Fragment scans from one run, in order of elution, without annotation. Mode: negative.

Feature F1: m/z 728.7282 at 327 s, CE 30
334.833, 742; 336.836, 43; 390.812, 275; 432.811, 313; 434.815, 677; 488.779, 999; 506.746, 104; 506.785, 156; 532.773, 481; 532.802, 107; 604.724, 256

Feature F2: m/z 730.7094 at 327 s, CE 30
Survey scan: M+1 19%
156.991, 184; 160.952, 70; 338.934, 254; 374.762, 214; 392.804, 146; 436.913, 230; 472.752, 999; 488.784, 41; 490.765, 122; 532.776, 170; 534.808, 128; 544.697, 86; 570.702, 88; 570.722, 417; 570.745, 263; 588.759, 89

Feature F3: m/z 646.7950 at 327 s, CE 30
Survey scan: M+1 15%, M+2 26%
116.960, 431; 156.989, 999; 160.945, 506; 294.897, 684

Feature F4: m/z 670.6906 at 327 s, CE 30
334.844, 181; 374.762, 335; 376.766, 96; 376.777, 359; 376.906, 144; 412.866, 150; 430.737, 999; 430.772, 51; 472.758, 429; 474.734, 161; 474.759, 81; 528.719, 397

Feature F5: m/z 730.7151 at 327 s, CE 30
156.987, 31; 338.935, 274; 374.769, 289; 436.848, 156; 436.910, 519; 472.715, 108; 472.748, 999; 488.780, 55; 490.765, 330; 570.716, 979; 570.775, 237

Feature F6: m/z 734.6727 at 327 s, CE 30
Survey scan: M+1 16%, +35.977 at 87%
156.989, 138; 474.742, 337; 494.860, 98; 512.658, 300; 512.688, 999; 514.803, 250; 528.737, 152; 530.715, 813; 532.859, 51; 548.687, 258; 610.661, 709; 610.686, 109; 628.712, 111

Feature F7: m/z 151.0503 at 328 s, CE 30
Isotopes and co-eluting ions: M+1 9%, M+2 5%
59.015, 656; 76.969, 999

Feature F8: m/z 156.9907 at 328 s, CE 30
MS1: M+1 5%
59.014, 999

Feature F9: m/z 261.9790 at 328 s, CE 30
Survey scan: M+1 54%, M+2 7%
48.976, 163; 59.011, 145; 60.991, 170; 100.028, 145; 162.024, 999

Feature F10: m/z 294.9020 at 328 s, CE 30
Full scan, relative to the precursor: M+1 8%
59.014, 999; 132.938, 21; 188.900, 43; 238.864, 28

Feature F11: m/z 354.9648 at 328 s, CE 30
59.014, 999; 60.993, 27; 114.979, 195; 156.990, 185; 158.959, 43; 159.016, 89

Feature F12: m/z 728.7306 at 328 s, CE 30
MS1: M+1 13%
116.960, 36; 156.986, 168; 334.825, 184; 390.817, 331; 432.807, 139; 432.817, 836; 434.828, 489; 488.748, 148; 488.776, 999; 488.793, 185; 506.739, 151; 532.778, 232; 532.815, 155; 586.745, 405

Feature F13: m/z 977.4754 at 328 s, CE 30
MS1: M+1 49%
721.249, 177; 977.480, 999

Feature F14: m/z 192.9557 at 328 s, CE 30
59.013, 152; 76.971, 999; 122.074, 67

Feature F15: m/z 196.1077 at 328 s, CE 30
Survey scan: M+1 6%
78.035, 999; 79.959, 202

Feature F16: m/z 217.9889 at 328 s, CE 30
59.013, 999

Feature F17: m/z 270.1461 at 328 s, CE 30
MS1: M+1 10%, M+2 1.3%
59.014, 999; 141.105, 80; 151.049, 52; 169.054, 33; 183.124, 23

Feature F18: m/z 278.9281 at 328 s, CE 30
59.015, 999

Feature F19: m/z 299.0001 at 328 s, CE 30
59.014, 999; 98.948, 656; 100.976, 42; 102.970, 37; 157.030, 185; 198.894, 42; 201.025, 145; 236.861, 748

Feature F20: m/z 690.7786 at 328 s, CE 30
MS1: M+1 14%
156.992, 44; 334.839, 242; 350.873, 33; 352.842, 83; 352.874, 116; 392.874, 210; 394.879, 158; 394.898, 35; 432.812, 999; 448.834, 56; 450.841, 103; 530.790, 507; 548.815, 82

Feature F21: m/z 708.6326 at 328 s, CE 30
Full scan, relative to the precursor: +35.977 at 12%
114.976, 223; 512.685, 999; 546.674, 243; 584.622, 502; 652.579, 928

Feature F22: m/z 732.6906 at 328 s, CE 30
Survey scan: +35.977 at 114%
59.013, 20; 430.737, 379; 434.819, 109; 438.892, 55; 474.739, 568; 492.767, 232; 528.698, 690; 528.716, 960; 546.649, 305; 546.697, 366; 572.705, 187; 572.729, 999; 608.665, 322; 626.673, 131

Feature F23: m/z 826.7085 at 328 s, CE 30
530.786, 434; 530.811, 868; 532.794, 217; 586.740, 456; 586.757, 685; 586.771, 228; 630.747, 473; 702.678, 999

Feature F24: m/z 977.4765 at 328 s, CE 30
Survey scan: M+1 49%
156.988, 10; 721.244, 54; 977.477, 999

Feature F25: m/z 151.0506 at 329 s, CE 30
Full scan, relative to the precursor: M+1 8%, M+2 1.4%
76.973, 999

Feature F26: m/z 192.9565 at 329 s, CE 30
59.015, 111; 76.969, 999; 94.984, 528

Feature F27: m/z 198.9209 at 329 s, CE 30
56.986, 331; 59.014, 719; 59.987, 340; 60.994, 799; 98.948, 204; 100.972, 999

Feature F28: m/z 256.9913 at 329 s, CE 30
59.014, 999; 60.993, 103; 114.978, 53

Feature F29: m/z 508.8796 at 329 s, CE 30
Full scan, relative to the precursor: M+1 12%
116.955, 590; 214.935, 999

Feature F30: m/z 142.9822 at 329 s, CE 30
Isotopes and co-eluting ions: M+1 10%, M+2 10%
44.998, 595; 59.015, 999

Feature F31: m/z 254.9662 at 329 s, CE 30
59.014, 999

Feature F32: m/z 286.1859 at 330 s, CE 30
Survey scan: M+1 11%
59.018, 407; 200.176, 999; 244.162, 552

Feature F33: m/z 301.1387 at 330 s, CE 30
59.014, 999; 98.950, 531; 100.946, 215; 123.092, 178; 133.072, 62; 203.027, 685; 238.855, 866

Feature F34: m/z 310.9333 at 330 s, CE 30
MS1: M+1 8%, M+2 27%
59.014, 999

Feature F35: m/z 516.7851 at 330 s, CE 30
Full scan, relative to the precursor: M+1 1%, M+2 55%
320.825, 437; 320.839, 999; 320.878, 250

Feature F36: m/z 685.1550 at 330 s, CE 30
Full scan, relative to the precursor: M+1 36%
149.046, 27; 587.174, 999

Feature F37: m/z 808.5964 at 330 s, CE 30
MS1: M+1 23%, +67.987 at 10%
610.643, 999; 612.656, 167; 684.586, 529

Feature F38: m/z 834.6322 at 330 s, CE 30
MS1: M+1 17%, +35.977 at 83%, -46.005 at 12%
612.664, 571; 612.684, 428; 648.630, 734; 666.590, 447; 666.633, 447; 666.658, 447; 710.620, 307; 710.643, 999

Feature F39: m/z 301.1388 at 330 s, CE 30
59.015, 651; 60.997, 70; 98.950, 732; 98.963, 133; 100.950, 358; 122.056, 148; 123.097, 321; 159.032, 225; 163.093, 171; 201.025, 253; 203.026, 381; 238.850, 655; 238.860, 999

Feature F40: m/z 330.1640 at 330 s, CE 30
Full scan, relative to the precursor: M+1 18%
126.055, 95; 141.101, 576; 166.097, 109; 183.124, 999; 242.150, 197

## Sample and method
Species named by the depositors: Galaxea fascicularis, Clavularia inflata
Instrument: ABI Sciex 6600 TripleTOF
Sample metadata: treatment: heat stress (33 °C); material: whole coral holobiont; time: 72 h; method: HILIC, negative mode; chromatography: HILIC; ACQUITY UPLC BEH Amide (100 x 2.1mm,1.7um)
Study: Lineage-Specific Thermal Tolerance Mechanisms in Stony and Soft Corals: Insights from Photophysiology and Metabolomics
